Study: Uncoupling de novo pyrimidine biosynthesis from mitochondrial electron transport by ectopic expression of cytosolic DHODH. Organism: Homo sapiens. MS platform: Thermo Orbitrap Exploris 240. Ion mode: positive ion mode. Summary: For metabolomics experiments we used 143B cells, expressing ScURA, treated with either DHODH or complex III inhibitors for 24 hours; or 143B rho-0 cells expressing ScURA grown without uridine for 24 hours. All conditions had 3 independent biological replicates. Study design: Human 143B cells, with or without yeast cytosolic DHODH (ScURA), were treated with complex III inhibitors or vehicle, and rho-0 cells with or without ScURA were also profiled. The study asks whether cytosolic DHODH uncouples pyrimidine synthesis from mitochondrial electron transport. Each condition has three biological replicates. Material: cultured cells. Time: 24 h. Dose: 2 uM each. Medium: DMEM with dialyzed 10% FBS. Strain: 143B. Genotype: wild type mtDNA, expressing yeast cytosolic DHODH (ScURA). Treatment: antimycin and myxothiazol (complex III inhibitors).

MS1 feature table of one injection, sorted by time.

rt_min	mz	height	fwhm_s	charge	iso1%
4.18	191.103	1.1e5	21	-	-
4.18	228.123	6.5e4	32	-	-
4.20	270.075	1.2e5	16	-	-
4.20	378.285	9.6e4	164	-	-
4.20	319.116	8.2e4	24	-	-
4.21	204.123	9.2e5	21	-	-
4.21	133.099	4.1e5	32	-	-
4.21	173.128	1.7e5	42	-	-
4.24	195.123	6.8e5	8	-	-
4.24	132.098	6.3e5	7	-	-
4.24	167.090	4.3e5	12	-	-
4.24	132.122	1.3e5	10	-	-
4.24	450.249	6.3e4	46	-	-
4.26	190.107	9.7e5	11	-	-
4.26	150.058	5.2e5	6	-	-
4.26	162.076	4.7e5	8	-	-
4.26	226.926	8.9e4	19	-	-
4.26	681.484	6.1e4	33	-	-
4.27	132.111	1.1e5	16	-	-
4.27	132.116	7.4e4	12	-	-
4.27	132.088	7.2e4	12	-	-
4.29	209.092	1.3e5	5	-	-
4.29	254.007	1.1e5	22	-	-
4.29	209.069	6.4e4	89	-	-
4.30	162.076	5.3e5	11	-	-
4.32	211.069	5.3e5	36	-	-
4.32	132.123	1.1e5	5	-	-
4.32	213.123	1.1e5	88	-	-
4.32	132.081	8.9e4	17	-	-
4.34	189.087	1.1e6	11	-	-
4.34	212.088	1.0e5	19	-	-
4.35	227.043	7.2e4	24	-	-
4.37	226.927	6.9e4	21	-	-
4.38	327.090	7.7e4	17	-	-
4.41	190.107	8.8e5	5	-	-
4.41	280.139	7.1e4	28	-	-
4.46	172.060	1.9e5	33	-	-
4.46	212.089	1.2e5	49	-	-
4.46	80.050	7.9e4	24	-	-
4.49	329.142	1.2e5	20	-	-
4.51	195.123	6.2e5	14	-	-
4.51	176.066	5.0e5	18	-	-
4.51	118.086	4.2e5	22	-	-
4.51	212.101	1.1e5	31	-	-
4.51	341.098	7.5e4	15	-	-
4.51	185.048	7.2e4	23	-	-
4.52	209.092	7.8e5	22	1	12
4.52	192.065	2.6e5	17	-	-
4.52	192.024	1.7e5	31	-	-
4.52	522.379	1.3e5	44	1	46
4.52	343.190	1.1e5	21	-	-
4.52	320.182	9.2e4	20	-	-
4.52	403.112	7.0e4	22	-	-
4.54	132.099	8.0e5	13	-	-
4.54	69.070	3.8e5	21	-	-
4.54	132.108	1.6e5	15	-	-
4.54	87.094	8.3e4	17	-	-
4.55	132.105	8.2e5	11	-	-
4.55	231.074	1.2e5	20	-	-
4.55	117.139	1.0e5	20	-	-
4.55	171.076	6.2e4	46	-	-
4.57	132.099	8.5e5	9	-	-
4.57	389.203	1.9e5	20	1	24
4.58	387.154	1.2e5	18	-	-
4.58	217.107	9.3e4	25	-	-
4.60	87.093	6.7e4	4	-	-
4.60	270.145	6.5e4	38	-	-
4.61	227.064	9.9e4	31	-	-
4.63	319.055	1.1e5	56	-	-
4.65	132.107	2.3e5	17	-	-
4.65	86.099	1.6e5	6	-	-
4.65	132.111	1.1e5	13	-	-
4.65	514.312	1.1e5	47	1	37
4.65	107.967	8.9e4	28	-	-
4.66	132.105	6.7e5	8	-	-
4.66	195.123	6.2e5	40	-	-
4.66	371.237	2.0e5	49	-	-
4.68	150.060	2.4e5	5	-	-
4.68	86.098	1.5e5	11	-	-
4.68	291.070	8.6e4	18	-	-
4.69	104.053	8.7e5	6	-	-
4.69	425.301	1.3e5	41	1	44
4.71	85.076	1.5e5	4	-	-
4.71	150.052	1.2e5	11	-	-
4.72	212.090	2.3e5	18	-	-
4.72	264.253	6.1e4	27	-	-
4.74	194.022	4.6e5	7	-	-
4.74	347.099	6.8e4	23	-	-
4.75	194.048	3.3e5	14	-	-
4.77	258.108	3.2e5	43	-	-
4.77	150.054	3.0e5	10	-	-
4.79	246.108	9.7e4	22	-	-
4.80	150.064	1.1e5	20	-	-
4.82	388.190	2.1e5	16	-	-
4.82	316.285	7.0e4	17	-	-
4.83	102.055	2.9e5	20	-	-
4.83	205.097	2.6e5	5	-	-
4.83	280.090	1.9e5	41	-	-
4.83	135.028	1.9e5	19	-	-
4.83	262.144	6.4e4	220	-	-
4.85	150.055	4.0e5	11	-	-
4.85	365.055	1.6e5	14	-	-
4.86	148.043	3.4e5	13	-	-
4.86	166.053	2.1e5	17	-	-
4.86	405.110	2.0e5	19	1	14
4.86	188.035	1.6e5	12	-	-
4.86	172.040	1.1e5	15	-	-
4.86	266.013	7.6e4	41	-	-
4.88	194.022	6.9e5	11	-	-
4.88	151.058	3.5e5	18	-	-
4.88	176.038	2.5e5	37	-	-
4.88	151.055	1.4e5	20	-	-
4.88	377.011	9.4e4	15	-	-
4.88	102.037	8.4e4	16	-	-
4.88	310.140	8.2e4	26	-	-
4.89	194.048	5.3e5	10	-	-
4.89	361.146	1.4e5	17	-	-
4.94	106.049	9.6e4	19	-	-
4.94	339.621	8.4e4	18	-	-
4.94	491.178	8.2e4	20	-	-
4.96	133.105	5.8e5	15	-	-
4.96	407.160	1.6e5	15	-	-
4.99	234.015	7.0e4	22	-	-
5.00	445.165	4.1e5	61	1	16
5.00	420.094	6.4e4	12	-	-
5.02	150.055	1.9e5	5	-	-
5.06	139.050	4.0e5	30	1	8
5.06	212.098	2.8e5	6	-	-
5.08	204.087	1.4e5	49	-	-
5.10	342.202	7.7e4	42	-	-
5.10	252.049	7.3e4	18	-	-
5.11	222.097	7.1e4	50	-	-
5.11	232.040	6.7e4	33	-	-
5.13	216.066	2.6e5	44	-	-
5.13	206.094	1.5e5	19	-	-
5.14	194.048	5.6e5	13	-	-
5.14	218.092	1.4e5	19	-	-
5.14	160.095	1.3e5	17	-	-
5.14	410.191	8.7e4	12	-	-
5.14	417.189	8.0e4	13	-	-
5.16	189.068	7.0e4	18	-	-
5.16	265.035	6.4e4	18	-	-
5.17	243.053	3.4e5	19	1	14
5.17	205.091	1.8e5	15	-	-
5.17	188.065	1.5e5	9	-	-
5.17	130.065	1.1e5	21	-	-
5.17	144.982	8.8e4	96	-	-
5.17	205.105	7.2e4	13	-	-
5.17	188.078	6.8e4	11	-	-
5.19	85.076	1.1e6	4	-	-
5.19	249.061	1.0e6	21	1	13
5.19	250.051	9.2e5	61	-	-
5.19	227.079	7.1e5	17	1	17
5.19	103.087	5.4e5	4	-	-
5.19	98.071	3.9e5	4	-	-
5.19	409.187	3.8e5	14	-	-
5.19	431.169	2.4e5	13	1	23
5.19	460.149	2.3e5	21	1	24
5.19	146.060	2.1e5	16	-	-
5.19	170.060	1.5e5	18	-	-
5.19	101.071	1.5e5	4	-	-
5.19	188.075	1.2e5	17	-	-
5.19	221.092	1.2e5	18	-	-
5.19	475.133	1.1e5	16	1	33
5.19	190.075	8.5e4	15	-	-
5.19	157.076	8.1e4	10	-	-
5.19	175.087	7.4e4	20	-	-
5.19	443.229	7.0e4	19	-	-
5.19	219.076	6.8e4	16	-	-
5.19	160.076	6.5e4	20	-	-
5.20	416.185	3.6e5	19	-	-
5.20	188.066	1.4e5	21	-	-
5.20	261.145	1.2e5	38	-	-
5.20	207.101	8.1e4	21	-	-
5.20	455.167	6.4e4	35	-	-
5.20	438.167	6.3e4	16	-	-
5.22	194.048	6.5e5	5	-	-
5.22	205.092	1.5e5	15	-	-
5.22	132.081	9.1e4	15	-	-
5.24	205.103	1.6e5	17	-	-
5.24	188.076	1.5e5	17	-	-
5.25	212.099	1.4e5	7	-	-
5.25	315.159	1.1e5	45	-	-
5.25	212.103	7.3e4	5	-	-
5.28	173.092	1.1e6	17	-	-
5.28	286.661	7.6e4	22	-	-
5.31	225.168	6.1e4	140	-	-
5.33	289.054	7.8e4	21	-	-
5.33	244.093	6.4e4	13	-	-
5.38	384.180	8.0e4	29	-	-
5.38	128.954	7.0e4	16	-	-
5.39	367.144	8.3e4	17	-	-
5.42	194.048	1.0e6	15	-	-
5.42	423.183	1.0e5	97	-	-
5.42	174.095	8.7e4	35	-	-
5.44	89.107	7.3e4	56	-	-
5.45	202.043	6.4e4	13	-	-
5.47	195.123	6.7e5	13	-	-
5.47	212.099	1.9e5	6	-	-
5.47	214.634	8.2e4	20	-	-
5.47	270.106	6.7e4	27	-	-
5.48	177.087	7.2e4	46	-	-
5.52	132.102	1.0e6	6	-	-
5.52	220.118	3.8e5	6	-	-
5.52	203.139	3.5e5	15	-	-
5.52	212.090	1.8e5	30	-	-
5.52	185.165	1.7e5	28	-	-
5.52	221.092	1.1e5	6	-	-
5.52	500.297	1.0e5	20	-	-
5.52	256.059	9.6e4	16	-	-
5.52	291.085	9.5e4	9	-	-
5.52	186.076	9.1e4	20	-	-
5.52	225.123	8.0e4	13	-	-
5.52	156.991	7.0e4	59	-	-
5.53	373.138	9.8e4	19	-	-
5.55	116.071	7.0e5	6	-	-
5.55	244.079	3.5e5	44	-	-
5.55	228.123	6.5e4	32	-	-
5.56	336.181	7.6e4	17	-	-
5.56	226.107	6.7e4	20	-	-
5.56	575.130	6.3e4	18	-	-
5.58	187.126	2.3e5	281	-	-
5.58	411.286	1.2e5	20	-	-
5.58	352.172	7.0e4	13	-	-
5.59	125.130	5.7e5	7	1	14
5.59	191.111	1.5e5	83	-	-
5.59	159.113	1.2e5	16	-	-
5.59	301.111	9.8e4	15	-	-
5.59	215.094	8.7e4	14	-	-
5.59	378.133	6.9e4	16	-	-
5.61	130.086	6.2e5	15	-	-
5.61	119.083	2.6e5	18	-	-
5.61	212.088	1.3e5	20	-	-
5.61	217.107	1.1e5	97	-	-
5.61	329.174	7.5e4	17	-	-
5.61	732.554	6.6e4	21	-	-
5.61	240.096	6.5e4	41	-	-
5.62	118.090	2.7e5	7	-	-
5.62	273.048	1.9e5	12	-	-
5.62	120.093	9.1e4	9	-	-
5.62	118.094	8.9e4	9	-	-
5.62	131.082	8.3e4	31	-	-
5.62	226.927	7.8e4	9	-	-
5.62	468.162	7.7e4	12	-	-
5.62	73.078	6.8e4	4	-	-
5.64	356.218	8.6e5	18	1	18
5.64	257.074	6.1e5	13	1	13
5.64	118.089	5.5e5	11	-	-
5.64	118.084	4.3e5	8	-	-
5.64	162.050	2.7e5	19	-	-
5.64	105.074	2.2e5	81	-	-
5.64	203.103	1.7e5	57	-	-
5.64	119.092	1.5e5	17	-	-
5.64	72.082	1.4e5	7	-	-
5.64	218.114	9.3e4	52	-	-
5.64	313.067	7.3e4	13	-	-
5.64	72.083	7.1e4	12	-	-
5.66	118.091	2.3e5	5	-	-
5.66	170.100	1.6e5	17	-	-
5.66	127.134	1.3e5	15	-	-
5.66	365.106	9.5e4	36	-	-
5.66	118.069	9.0e4	6	-	-
5.66	309.161	7.1e4	13	-	-
5.67	306.181	4.1e5	52	-	-
5.67	81.134	3.0e5	14	-	-
5.67	244.129	2.4e5	57	-	-
5.67	62.098	8.5e4	17	-	-
5.67	311.160	7.2e4	13	-	-
5.69	194.048	1.0e6	15	-	-
5.69	125.130	7.8e5	6	-	-
5.69	118.092	1.2e5	14	-	-
5.69	80.050	6.4e4	14	-	-
5.70	364.268	3.0e5	20	1	24
5.70	216.030	1.8e5	26	-	-
5.70	79.125	1.4e5	17	-	-
5.70	238.012	1.2e5	79	-	-
5.70	220.925	6.6e4	32	-	-
5.72	288.203	3.3e5	17	1	15
5.72	86.060	3.1e5	110	-	-
5.72	196.080	1.9e5	24	-	-
5.72	212.089	1.6e5	8	-	-
5.72	260.197	8.1e4	19	-	-
5.75	194.102	1.3e5	21	-	-
5.76	194.048	8.4e5	9	-	-
5.76	212.099	2.8e5	5	-	-
5.76	80.132	8.2e4	7	-	-
5.80	212.090	1.3e5	8	-	-
5.80	163.054	7.5e4	19	-	-
5.80	176.092	7.4e4	21	-	-
5.86	282.120	2.2e5	16	1	21
5.87	100.039	1.0e5	75	-	-
5.87	126.895	6.8e4	28	-	-
5.89	146.165	2.5e5	42	-	-
5.89	117.068	2.0e5	16	-	-
5.89	160.034	1.3e5	12	-	-
5.90	194.048	6.8e5	6	-	-
5.90	354.202	1.8e5	13	1	23
5.92	116.073	5.0e5	8	-	-
5.92	309.148	1.3e5	11	-	-
5.92	337.983	6.6e4	25	-	-
5.94	118.075	2.6e5	14	-	-
5.94	117.077	1.1e5	13	-	-
5.94	231.134	6.1e4	12	-	-
5.95	138.053	1.1e5	10	-	-
5.95	335.985	6.6e4	27	-	-
5.97	177.043	1.9e5	4	-	-
5.97	116.075	1.2e5	5	-	-
5.97	116.076	1.0e5	6	-	-
5.98	166.072	2.3e5	15	-	-
6.00	292.036	2.8e5	16	-	-
6.00	80.948	1.7e5	26	-	-
6.00	294.033	8.9e4	15	-	-
6.00	124.897	7.9e4	22	-	-
6.01	130.159	3.7e5	25	-	-
6.01	220.133	1.1e5	91	-	-
6.01	349.994	9.6e4	14	-	-
6.01	351.991	7.8e4	14	-	-
6.01	183.996	6.9e4	16	-	-
6.03	718.023	1.2e5	21	-	-
6.03	213.101	7.0e4	7	-	-
6.04	354.036	1.7e5	39	-	-
6.04	212.103	1.6e5	29	-	-
6.04	158.027	7.3e4	27	-	-
6.06	220.118	9.0e5	4	-	-
6.06	142.948	1.5e5	36	-	-
6.06	244.118	7.5e4	32	-	-
6.06	202.107	6.8e4	41	-	-
6.08	212.088	2.7e5	19	-	-
6.08	147.076	1.4e5	25	-	-
6.08	284.099	8.0e4	11	-	-
6.08	82.945	7.9e4	25	-	-
6.09	189.123	3.2e5	17	1	12
6.09	308.091	2.3e5	35	-	-
6.09	176.038	1.6e5	25	-	-
6.11	220.935	1.2e5	32	-	-
6.11	146.027	7.6e4	21	-	-
6.12	220.118	2.2e5	4	-	-
6.12	248.124	1.8e5	21	-	-
6.12	283.093	7.9e4	25	-	-
6.12	249.108	6.3e4	25	-	-
6.15	182.074	1.8e5	20	-	-
6.17	177.043	1.0e6	7	-	-
6.18	122.081	3.0e5	4	-	-
6.20	575.130	1.3e5	11	-	-
6.21	378.133	2.7e5	9	-	-
6.21	199.108	8.6e4	16	-	-
6.23	171.149	6.2e5	49	-	-
6.23	120.066	1.2e5	23	-	-
6.23	261.144	8.5e4	16	-	-
6.25	182.076	4.6e5	7	-	-
6.25	212.090	2.7e5	11	-	-
6.25	182.071	1.2e5	12	-	-
6.25	95.049	1.1e5	21	-	-
6.25	242.019	7.9e4	17	-	-
6.25	220.037	6.8e4	13	-	-
6.25	182.066	6.6e4	18	-	-
6.26	227.048	1.2e5	18	-	-
6.28	122.081	9.6e5	6	-	-
6.28	162.112	7.1e5	14	-	-
6.28	182.076	5.2e5	18	-	-
6.28	204.063	5.1e5	17	1	12
6.28	204.087	1.3e5	30	-	-
6.28	437.133	8.0e4	18	-	-
6.28	133.086	6.2e4	49	-	-
6.29	148.043	6.5e5	11	1	9
6.29	429.101	2.7e5	14	-	-
6.29	198.953	1.7e5	35	-	-
6.29	284.004	1.5e5	17	-	-
6.29	203.052	1.5e5	12	-	-
6.31	213.095	3.3e5	29	-	-
6.31	183.078	3.1e5	20	-	-
6.31	182.068	1.2e5	14	-	-
6.31	182.095	7.9e4	12	-	-
6.32	346.004	1.0e5	15	-	-
6.32	385.137	7.6e4	12	-	-
6.32	185.128	6.4e4	26	-	-
6.34	119.049	7.3e5	18	-	-
6.34	457.112	3.5e5	7	1	20
6.34	363.155	1.2e5	13	-	-
6.34	479.094	1.2e5	7	-	-
6.34	91.054	1.2e5	19	-	-
6.34	226.926	1.0e5	16	-	-
6.34	487.060	9.0e4	18	-	-
6.34	206.081	8.9e4	19	-	-
6.34	193.134	8.3e4	31	-	-
6.34	341.962	6.9e4	24	-	-
6.34	85.028	6.4e4	16	-	-
6.35	126.136	7.2e5	7	-	-
6.35	166.086	5.1e5	4	-	-
6.35	150.058	2.6e5	4	-	-
6.35	79.008	2.6e5	10	-	-
6.35	180.087	2.4e5	12	-	-
6.35	275.135	2.1e5	26	-	-
6.35	786.165	1.3e5	6	1	41
6.35	130.050	1.3e5	30	-	-
6.35	213.092	1.2e5	27	-	-
6.35	361.139	9.0e4	12	-	-
6.35	121.065	7.0e4	15	-	-
6.35	234.108	7.0e4	18	-	-
6.35	257.150	6.8e4	20	-	-
